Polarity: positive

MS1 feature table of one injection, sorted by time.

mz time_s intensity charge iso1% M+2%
704.696 1030 5.7e1 - - -
703.692 1030 4.3e1 - - -
726.689 1030 3.2e1 - - -
470.473 1030 2.0e1 - - -
731.725 1030 1.7e1 - - -
441.303 1030 4.1e1 - - -
492.440 1030 4.1e1 - - -
689.659 1030 3.7e1 - - -
129.986 1030 3.6e1 - - -
447.899 1030 2.8e1 - - -
517.444 1030 2.2e1 - - -
771.806 1030 1.3e1 - - -
217.106 1030 1.3e1 - - -
672.628 1031 6.2e1 - - -
553.542 1031 6.1e1 - - -
537.513 1031 5.3e1 - - -
572.503 1031 5.0e1 - - -
665.669 1031 4.3e1 - - -
707.725 1031 3.3e1 - - -
701.647 1031 3.1e1 - - -
758.742 1031 2.7e1 - - -
495.450 1031 2.2e1 - - -
623.611 1032 6.3e1 - - -
566.888 1032 6.0e1 - - -
656.604 1032 5.8e1 - - -
570.579 1032 5.5e1 - - -
675.651 1032 4.6e1 - - -
716.694 1032 4.4e1 - - -
696.637 1032 3.8e1 - - -
802.543 1032 3.7e1 - - -
401.936 1032 3.0e1 - - -
906.826 1032 2.9e1 - - -
938.766 1032 2.4e1 - - -
776.787 1032 1.7e1 - - -
749.771 1032 1.2e1 - - -
647.629 1032 5.7e1 - - -
702.671 1032 5.6e1 - - -
523.490 1032 5.3e1 - - -
684.633 1032 4.9e1 - - -
443.326 1032 4.4e1 - - -
643.583 1032 4.1e1 - - -
509.479 1032 2.6e1 - - -
809.845 1032 2.5e1 - - -
530.840 1032 2.3e1 - - -
567.553 1033 6.4e1 - - -
651.644 1033 5.1e1 - - -
441.298 1033 4.2e1 - - -
802.761 1033 3.7e1 - - -
732.733 1033 3.3e1 - - -
103.954 1033 2.3e1 - - -
513.511 1033 2.2e1 - - -
313.232 1033 1.8e1 - - -
621.611 1033 6.2e1 - - -
399.313 1033 4.1e1 - - -
107.965 1033 9.1e0 - - -
635.626 1034 6.3e1 - - -
770.842 1034 5.8e1 - - -
663.661 1034 5.3e1 - - -
399.320 1034 4.5e1 - - -
469.926 1034 4.5e1 - - -
525.513 1034 3.7e1 - - -
508.473 1034 5.4e1 - - -
670.608 1034 4.8e1 - - -
714.684 1034 4.0e1 - - -
528.535 1034 3.9e1 - - -
683.632 1034 2.9e1 - - -
504.445 1034 2.8e1 - - -
754.717 1034 2.5e1 - - -
556.569 1035 4.7e1 - - -
655.596 1035 4.2e1 - - -
541.550 1035 3.6e1 - - -
543.451 1035 1.9e1 - - -
304.976 1035 1.8e1 - - -
586.524 1035 6.1e1 - - -
700.663 1035 5.2e1 - - -
615.549 1035 4.9e1 - - -
611.622 1035 4.7e1 - - -
777.512 1035 4.6e1 1 60 -
747.511 1035 4.5e1 - - -
669.608 1035 3.2e1 - - -
537.898 1035 3.0e1 - - -
754.421 1035 3.0e1 - - -
708.734 1035 2.9e1 - - -
599.501 1035 2.8e1 - - -
447.907 1035 2.0e1 - - -
732.480 1035 1.4e1 - - -
1083.760 1036 6.2e1 - - -
1347.862 1036 5.7e1 - - -
680.690 1036 5.3e1 - - -
736.525 1036 5.2e1 1 43 -
640.582 1036 3.7e1 - - -
657.602 1036 3.5e1 - - -
557.460 1036 2.6e1 - - -
500.505 1036 2.1e1 - - -
478.431 1036 1.9e1 - - -
186.144 1036 1.6e1 - - -
623.623 1036 6.4e1 - - -
589.542 1036 5.7e1 - - -
633.611 1036 5.6e1 - - -
555.568 1036 3.8e1 - - -
